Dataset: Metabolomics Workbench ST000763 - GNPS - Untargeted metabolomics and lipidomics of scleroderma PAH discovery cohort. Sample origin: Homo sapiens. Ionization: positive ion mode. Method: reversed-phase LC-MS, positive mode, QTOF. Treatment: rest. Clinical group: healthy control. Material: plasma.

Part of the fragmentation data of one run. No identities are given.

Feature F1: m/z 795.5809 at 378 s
#Peak m/z	rel_int [%]
184.0741	17.04
623.5002	7.87
747.4916	12.81
784.5842	100.00
785.5901	9.18
786.5911	2.19
787.5932	2.95
790.5751	2.89
795.5831	43.70

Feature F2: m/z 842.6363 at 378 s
#Peak m/z	rel_int [%]
184.0733	11.56
784.5836	100.00
842.6295	37.04

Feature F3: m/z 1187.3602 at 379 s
#Peak m/z	rel_int [%]
184.0727	7.37
623.5077	3.69
746.5717	2.33
747.4930	6.96
747.5665	3.08
772.5874	4.09
781.5576	2.28
782.5686	5.01
784.5847	82.71
785.5847	14.79
786.5913	2.31
805.5565	2.62
806.5649	100.00
807.5632	8.51
807.5889	4.26
808.5818	11.46
809.5860	3.82
1187.3566	41.67

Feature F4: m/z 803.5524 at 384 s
#Peak m/z	rel_int [%]
184.0724	11.90
185.0777	2.22
219.1740	1.79
413.2649	3.03
465.3342	1.41
478.3317	4.36
502.3317	1.57
504.3491	1.83
528.3422	5.05
579.5399	1.45
618.5521	1.67
675.4318	3.45
716.5580	2.31
772.5817	2.17
784.5685	1.53
785.6048	1.48
785.6442	1.46
803.5578	100.00

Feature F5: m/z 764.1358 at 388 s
#Peak m/z	rel_int [%]
579.5347	100.00
705.4789	15.84

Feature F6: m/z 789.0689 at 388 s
#Peak m/z	rel_int [%]
184.0725	55.60
186.0786	13.09
603.5358	29.16
604.5308	33.66
605.4860	14.44
606.4977	18.46
729.4750	54.20
729.5036	35.46
730.4937	100.00
731.5995	30.84
734.5764	21.20
756.5661	19.72
758.5609	12.57
766.5639	26.17
768.5707	13.55
772.5765	18.12
784.5914	16.43
789.0639	83.96

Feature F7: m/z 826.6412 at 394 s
#Peak m/z	rel_int [%]
184.0722	19.23
185.0758	1.57
641.5481	1.84
685.5616	0.75
766.5852	2.33
766.6126	1.45
768.5874	31.93
808.6562	1.02
826.6436	100.00

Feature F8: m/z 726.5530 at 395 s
#Peak m/z	rel_int [%]
203.1783	4.25
204.1819	3.88
267.2879	4.14
270.2297	4.05
280.2723	4.16
361.2730	53.75
362.2769	100.00
363.2792	72.52
364.2597	40.25
365.2646	57.43
366.2670	30.23
484.2818	3.22
485.2853	8.21
486.2876	8.10
583.5090	4.98
584.5139	7.98
585.5132	65.27
708.5230	10.10

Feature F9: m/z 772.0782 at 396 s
#Peak m/z	rel_int [%]
125.0001	3.05
146.9818	2.01
184.0727	85.48
185.0762	11.06
577.5176	3.58
578.5220	2.52
599.4972	10.11
600.5025	8.19
723.4911	14.41
724.4943	10.86
760.5814	100.00
761.5842	92.76
762.5917	4.91
772.0745	25.11

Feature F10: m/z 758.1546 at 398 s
#Peak m/z	rel_int [%]
125.0002	2.50
184.0734	100.00
185.0764	7.63
740.6135	2.08

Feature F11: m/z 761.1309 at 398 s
#Peak m/z	rel_int [%]
86.0979	2.69
125.0001	6.02
184.0726	100.00
185.0754	13.99
759.1545	2.79

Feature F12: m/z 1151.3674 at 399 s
#Peak m/z	rel_int [%]
184.0773	6.43
733.6285	4.73
746.6272	4.77
755.5715	5.49
755.6146	7.77
756.6058	6.40
760.5839	100.00
761.5726	25.46
770.6102	6.70
782.5654	79.35
783.5642	15.60
786.5715	4.67
786.6176	6.30
792.5552	7.50
792.6057	5.62
809.5772	8.28
834.5610	4.81
1151.3624	52.78

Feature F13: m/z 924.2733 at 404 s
#Peak m/z	rel_int [%]
266.9968	4.20
281.0505	7.28
341.0188	7.53
355.0664	25.73
371.0995	17.42
371.1161	8.71
429.0897	22.78
445.1133	7.67
445.1300	13.66
786.5773	4.23
786.6010	17.91
810.5931	15.15
811.6162	13.89
827.6945	5.36
864.5265	5.21
889.2150	6.87
907.6394	9.35
924.2699	100.00

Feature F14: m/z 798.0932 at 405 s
#Peak m/z	rel_int [%]
184.0725	36.43
185.0741	3.74
603.5301	2.31
604.5380	3.16
625.5186	11.64
626.5248	12.29
749.5086	15.69
750.5107	17.18
786.5962	100.00
787.5976	99.12
788.5889	2.36
788.6174	3.59
798.0878	21.30

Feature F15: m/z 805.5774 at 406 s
#Peak m/z	rel_int [%]
184.0740	2.86
502.3235	10.05
502.3505	1.20
506.3597	9.82
577.4965	1.95
603.5347	3.14
606.5535	1.67
620.5827	1.09
622.5500	2.41
663.4365	8.07
665.4449	1.40
718.5378	2.18
783.6140	1.52
786.5817	1.97
786.6083	1.72
787.6115	1.77
803.0051	1.79
805.5690	100.00

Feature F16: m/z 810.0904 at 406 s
#Peak m/z	rel_int [%]
124.9997	4.23
184.0730	100.00
524.3707	2.04
786.6038	2.48
787.6026	2.18
808.0090	5.57
808.5798	3.00

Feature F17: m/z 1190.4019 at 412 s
#Peak m/z	rel_int [%]
184.0735	13.50
743.5623	8.14
760.5801	13.73
774.5952	20.08
782.5797	11.60
786.6022	100.00
787.5976	15.82
787.6285	7.68
796.5909	29.72
797.5945	14.05
808.5563	11.79
808.5858	59.19
809.5828	9.20
809.6393	10.62
810.5789	10.39
813.6200	10.41
817.6226	10.43
834.5689	8.63

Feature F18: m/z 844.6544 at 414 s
#Peak m/z	rel_int [%]
184.0727	14.47
786.5986	100.00

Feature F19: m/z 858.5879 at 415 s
#Peak m/z	rel_int [%]
184.0720	5.23
628.5251	0.70
629.5258	0.73
630.5360	1.62
675.5326	6.46
770.5671	1.40
771.5656	2.18
771.6288	14.43
775.6048	2.64
798.4756	0.82
798.5100	0.73
799.5178	8.40
799.5859	1.06
800.6154	16.89
813.6221	0.71
814.6350	0.89
841.6121	0.81
858.5887	100.00

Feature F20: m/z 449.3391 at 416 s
#Peak m/z	rel_int [%]
59.0624	53.52
350.3374	2.46
350.3493	1.48
419.2974	2.15
432.3772	1.09
449.3386	100.00

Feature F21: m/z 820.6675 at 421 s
#Peak m/z	rel_int [%]
184.0728	49.79
762.6003	100.00
818.0018	2.09

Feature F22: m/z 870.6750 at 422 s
#Peak m/z	rel_int [%]
184.0730	11.10
812.6155	100.00

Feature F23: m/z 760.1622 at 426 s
#Peak m/z	rel_int [%]
125.0009	2.74
184.0740	100.00
185.0766	11.68
742.6299	3.60

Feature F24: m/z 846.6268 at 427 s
#Peak m/z	rel_int [%]
184.0739	16.93
759.6354	2.55
788.6139	100.00

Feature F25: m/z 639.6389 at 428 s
#Peak m/z	rel_int [%]
88.1137	36.25
264.2684	3.64
279.1131	0.98
282.2832	0.92
336.1806	1.14
510.1982	1.51
534.5221	14.26
552.5354	6.82
566.2439	1.02
566.2690	1.08
566.3422	0.79
621.5590	0.79
622.3062	7.48
622.4055	1.07
639.6349	100.00

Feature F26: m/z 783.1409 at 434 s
#Peak m/z	rel_int [%]
184.0727	100.00
185.0772	8.50
600.5682	15.58
614.5441	4.15
641.5626	11.58
642.5381	21.06
642.5572	29.41
724.5563	21.31
765.6190	4.63
780.5328	3.74

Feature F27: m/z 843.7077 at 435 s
#Peak m/z	rel_int [%]
184.0725	18.71
756.5851	2.12
784.5341	2.50
785.6521	100.00
826.6758	2.15

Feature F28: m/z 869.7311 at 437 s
#Peak m/z	rel_int [%]
184.0727	13.56
684.5967	2.61
782.5688	6.60
784.5829	2.71
784.6275	4.19
811.6639	100.00

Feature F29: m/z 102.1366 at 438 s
#Peak m/z	rel_int [%]
57.0735	2.40
58.0672	6.35
60.0478	100.00
60.0845	72.83
74.0985	4.26

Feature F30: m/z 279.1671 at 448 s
#Peak m/z	rel_int [%]
88.1134	25.43
98.9758	56.15
121.0265	4.19
129.0722	2.41
149.0234	100.00
158.9970	27.92
159.0318	36.90
173.0511	6.21
178.0981	2.22
183.0378	2.75
201.0461	48.15
205.0863	11.17
219.0164	2.67
219.0541	11.39
219.0893	9.74
220.1087	2.60
237.1670	3.12

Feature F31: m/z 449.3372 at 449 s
#Peak m/z	rel_int [%]
59.0630	68.46
162.9442	1.39
262.2534	1.78
410.3037	3.41
419.3103	28.37
419.8109	1.90
449.3366	100.00

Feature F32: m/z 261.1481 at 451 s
#Peak m/z	rel_int [%]
98.9769	100.00
99.9776	47.56
140.0017	51.87
141.0046	66.64
159.0008	18.87
159.0280	9.43
160.0361	4.73
201.0944	15.92
244.1976	17.55

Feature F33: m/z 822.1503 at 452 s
#Peak m/z	rel_int [%]
184.0735	12.41
598.6031	2.66
599.6019	2.26
617.5862	2.13
638.5837	52.33
639.5837	54.41
681.5948	4.10
762.5768	55.70
763.5790	100.00
809.6454	3.48
820.0216	2.71
822.1481	13.29

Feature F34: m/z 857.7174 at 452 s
#Peak m/z	rel_int [%]
184.0732	13.68
797.6393	2.47
799.6655	100.00
857.7104	37.18

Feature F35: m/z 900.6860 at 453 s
#Peak m/z	rel_int [%]
184.0737	12.70
799.6478	1.73
813.6122	1.23
813.6830	29.74
840.5239	1.57
840.5906	1.47
841.5916	1.03
841.6353	1.03
842.5093	1.03
842.6525	3.04
870.5781	1.05
897.7556	0.61
900.6795	100.00

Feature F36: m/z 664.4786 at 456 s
#Peak m/z	rel_int [%]
383.1322	2.36
384.1419	5.14
439.2006	8.06
440.2077	12.76
495.2658	26.67
496.2683	61.39
551.3269	14.47
552.3312	62.94
607.3900	11.07
608.3934	100.00
629.5383	4.08
647.5399	2.42

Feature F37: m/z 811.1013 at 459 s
#Peak m/z	rel_int [%]
184.0729	16.70
605.6031	4.78
626.5718	6.95
626.6047	2.77
627.5881	63.65
628.5907	9.57
630.6031	2.31
750.5817	11.21
751.5779	100.00
752.5522	2.85
752.5807	12.58
787.6471	2.39
787.6848	6.60
808.5591	2.04

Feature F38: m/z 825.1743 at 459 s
#Peak m/z	rel_int [%]
124.9990	2.79
184.0728	100.00
185.0755	8.44
766.5516	4.57
776.5916	3.66
777.5969	3.23
813.6825	15.71
814.6884	14.64
825.1677	5.89

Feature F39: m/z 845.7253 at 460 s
#Peak m/z	rel_int [%]
184.0728	15.81
787.6677	100.00
845.7164	29.37

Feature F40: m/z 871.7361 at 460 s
#Peak m/z	rel_int [%]
184.0727	13.44
813.6826	100.00
871.7330	20.40

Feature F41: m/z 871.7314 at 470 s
#Peak m/z	rel_int [%]
184.0729	13.42
604.6080	2.10
766.6548	6.15
784.6606	4.73
811.6692	3.54
813.6829	100.00

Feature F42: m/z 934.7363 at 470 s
#Peak m/z	rel_int [%]
184.0726	6.78
849.6830	2.49
876.6843	100.00
934.7367	21.84

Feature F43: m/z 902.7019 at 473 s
#Peak m/z	rel_int [%]
184.0732	9.73
801.6850	14.50
802.6967	1.21
815.7007	1.09
823.6613	1.83
840.6457	1.06
844.6742	3.02
902.6944	100.00

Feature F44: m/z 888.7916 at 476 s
#Peak m/z	rel_int [%]
184.0737	11.83
801.6804	100.00
806.6479	2.59
829.6107	3.51
830.6685	3.78
888.7788	7.85

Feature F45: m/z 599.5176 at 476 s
#Peak m/z	rel_int [%]
59.0627	16.44
231.1035	0.92
325.2708	0.98
413.2642	1.47
564.4922	0.65
582.3683	0.66
597.6340	2.44
599.5131	100.00

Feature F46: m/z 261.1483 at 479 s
#Peak m/z	rel_int [%]
88.1139	15.59
98.9755	100.00
99.9802	24.93
106.0741	5.71
140.0010	22.95
159.0001	10.47
159.0349	5.24
160.0049	10.51
160.0342	32.80
200.0620	11.75
201.0604	7.85
226.1878	16.66

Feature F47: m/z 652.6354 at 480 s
#Peak m/z	rel_int [%]
59.0625	7.97
88.1213	0.91
338.2719	1.02
355.2883	14.34
379.2842	8.81
435.3444	14.29
519.4427	6.73
519.4562	3.04
575.4926	2.42
575.5128	1.82
576.5522	1.33
617.5161	3.09
617.5426	1.89
617.5704	1.03
634.6049	3.38
634.6273	1.91
643.5266	5.61
652.6321	100.00

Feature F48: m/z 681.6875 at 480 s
#Peak m/z	rel_int [%]
59.0625	17.32
60.0827	5.50
88.1122	23.16
236.2355	4.20
339.2828	4.79
439.1986	5.61
440.2004	3.37
495.2545	5.36
496.2720	9.97
551.3312	9.74
552.3092	5.66
552.3351	4.58
576.5689	10.29
594.5768	3.59
607.3885	6.60
608.3994	24.38
664.4532	100.00
681.6793	85.91

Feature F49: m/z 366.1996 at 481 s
#Peak m/z	rel_int [%]
88.1131	52.88
195.1236	2.04
201.0475	9.42
223.1035	6.88
279.0915	100.00
282.1878	2.45
306.1827	3.19
314.9326	5.83
324.2098	2.63
349.2809	2.73
349.3030	3.41
366.2038	36.13

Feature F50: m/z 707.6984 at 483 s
#Peak m/z	rel_int [%]
88.1131	22.03
262.2514	2.17
280.2661	0.54
584.5744	0.67
602.5859	13.31
620.5989	6.57
630.6003	0.75
707.6998	100.00

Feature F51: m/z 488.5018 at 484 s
#Peak m/z	rel_int [%]
89.0616	11.21
97.0752	4.14
107.0720	24.96
209.1236	5.67
289.2711	16.81
359.2132	5.84
427.3113	3.47
427.3350	5.79
427.8213	6.95
428.3303	15.98
428.3522	6.71
428.8284	4.64
458.3416	8.39
471.3067	3.65
471.3290	27.95
471.4719	21.02
471.4868	5.47
488.5087	100.00

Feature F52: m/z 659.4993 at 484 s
#Peak m/z	rel_int [%]
264.2708	0.64
283.0090	1.33
321.2094	1.06
624.4121	1.97
642.4158	0.50
659.5010	100.00

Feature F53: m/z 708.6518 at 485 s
#Peak m/z	rel_int [%]
88.1141	89.46
100.1149	2.75
318.2138	7.35
551.3162	9.67
593.5567	20.07
603.5517	13.49
603.5951	3.37
607.3702	3.38
663.4445	3.54
667.2204	15.96
691.4966	7.22
708.6510	100.00

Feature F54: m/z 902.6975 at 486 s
#Peak m/z	rel_int [%]
184.0734	11.90
815.7016	27.39
843.6147	1.41
844.6863	1.01
902.7007	100.00

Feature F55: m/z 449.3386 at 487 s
#Peak m/z	rel_int [%]
59.0633	56.98
350.3415	3.46
410.3341	4.57
419.3392	5.46
428.3376	1.27
428.8387	2.13
449.3397	100.00

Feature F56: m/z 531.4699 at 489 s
#Peak m/z	rel_int [%]
57.0716	3.28
107.0521	30.30
149.0658	16.50
163.1098	5.76
167.0696	11.65
205.1300	16.14
419.3522	71.53
475.4118	100.00
531.4756	72.71

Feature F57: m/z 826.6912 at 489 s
#Peak m/z	rel_int [%]
184.0723	22.63
654.6115	7.68
778.6064	15.20
779.5983	3.27
797.6891	2.08
815.6965	100.00
816.7056	9.85

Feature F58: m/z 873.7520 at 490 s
#Peak m/z	rel_int [%]
184.0728	14.09
815.7003	100.00
873.7509	28.12

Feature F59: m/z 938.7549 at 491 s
#Peak m/z	rel_int [%]
184.0716	5.33
391.2844	7.71
475.4138	2.02
548.5059	4.97
579.5360	11.05
720.5541	5.11
837.6619	2.23
837.6891	3.95
838.6762	2.28
853.6479	3.27
878.7005	2.37
879.6986	11.27
880.7018	100.00

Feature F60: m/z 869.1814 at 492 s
#Peak m/z	rel_int [%]
184.0710	2.60
654.6147	7.76
695.6122	2.42
717.6185	5.37
778.6077	19.57
782.5859	2.24
836.6982	2.32
837.6813	100.00
838.6857	7.63
841.6064	19.68
842.6083	2.58
863.7186	3.62
869.1789	52.00
